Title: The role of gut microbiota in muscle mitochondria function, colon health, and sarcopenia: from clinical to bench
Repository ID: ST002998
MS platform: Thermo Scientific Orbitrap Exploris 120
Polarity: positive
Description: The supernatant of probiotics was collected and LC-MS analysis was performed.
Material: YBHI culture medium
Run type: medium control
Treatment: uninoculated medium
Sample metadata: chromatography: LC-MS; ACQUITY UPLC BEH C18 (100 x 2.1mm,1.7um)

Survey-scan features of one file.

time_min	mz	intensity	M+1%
3.85	673.9	5.9e5	-
3.85	313.1	4.4e5	-
3.85	568.2	4.2e5	-
3.85	251.1	3.8e5	-
3.85	506.2	3.8e5	-
3.85	275.2	3.7e5	-
3.85	917.4	3.5e5	-
3.85	861.4	3.5e5	-
3.87	431.2	3.5e6	-
3.87	154.1	1.7e6	-
3.87	373.2	1.6e6	-
3.87	405.2	1.3e6	-
3.87	1054.0	8.1e5	71
3.87	698.8	8.0e5	-
3.87	297.1	7.7e5	-
3.87	511.2	6.3e5	-
3.87	499.3	5.4e5	-
3.87	892.4	5.3e5	-
3.87	268.1	5.2e5	-
3.87	1070.0	4.6e5	-
3.87	603.7	2.9e5	-
3.88	590.3	3.0e6	28
3.88	590.8	1.9e6	-
3.88	332.2	1.8e6	-
3.88	242.1	1.6e6	-
3.88	402.2	1.6e6	-
3.88	767.4	1.5e6	-
3.88	245.1	1.3e6	-
3.88	482.3	9.7e5	-
3.88	635.1	9.2e5	-
3.88	1054.5	8.6e5	58
3.88	371.2	8.6e5	-
3.88	395.2	6.7e5	-
3.88	265.1	5.2e5	-
3.88	687.8	5.2e5	-
3.88	529.3	4.8e5	-
3.88	106.0	4.4e5	-
3.88	240.1	4.1e5	-
3.88	634.3	4.0e5	-
3.88	510.2	3.9e5	-
3.88	261.7	2.7e5	-
3.89	763.3	2.6e6	40
3.89	545.3	1.2e6	-
3.89	309.1	8.7e5	-
3.89	799.3	8.2e5	-
3.89	257.1	7.2e5	-
3.89	713.4	6.2e5	-
3.89	459.2	6.1e5	-
3.89	729.0	5.4e5	-
3.89	975.5	3.8e5	-
3.89	843.4	2.7e5	-
3.90	589.3	2.0e6	-
3.90	205.1	1.8e6	-
3.90	622.2	1.2e6	-
3.90	770.4	9.0e5	-
3.90	558.2	8.7e5	-
3.90	549.1	6.4e5	-
3.90	841.4	5.6e5	-
3.90	794.3	4.4e5	-
3.90	128.1	3.5e5	-
3.90	820.4	3.2e5	-
3.90	686.3	3.1e5	-
3.90	736.4	2.7e5	-
3.91	462.2	3.9e6	21
3.91	343.1	3.9e6	-
3.91	304.1	3.1e6	-
3.91	263.2	2.8e6	-
3.91	116.0	2.4e6	-
3.91	422.2	2.3e6	-
3.91	163.1	1.5e6	-
3.91	657.3	1.5e6	-
3.91	271.1	1.4e6	-
3.91	589.8	1.4e6	-
3.91	582.8	1.4e6	-
3.91	74.0	1.3e6	-
3.91	533.3	1.3e6	-
3.91	289.1	1.1e6	-
3.91	696.3	7.9e5	-
3.91	613.2	7.3e5	-
3.91	182.1	5.3e5	-
3.91	737.9	4.1e5	-
3.91	728.7	3.4e5	-
3.91	709.0	3.3e5	-
3.91	337.2	3.0e5	-
3.91	1063.0	3.0e5	-
3.92	341.2	2.6e6	-
3.92	436.2	2.1e6	21
3.92	647.0	1.7e6	-
3.92	625.8	1.6e6	27
3.92	646.7	1.3e6	36
3.92	647.3	1.2e6	-
3.92	263.7	9.5e5	-
3.92	410.2	9.3e5	-
3.92	675.1	8.9e5	36
3.92	185.1	7.1e5	-
3.92	721.3	6.2e5	-
3.92	396.2	5.7e5	-
3.92	1100.5	4.3e5	-
3.92	689.4	4.2e5	-
3.92	1101.0	3.5e5	-
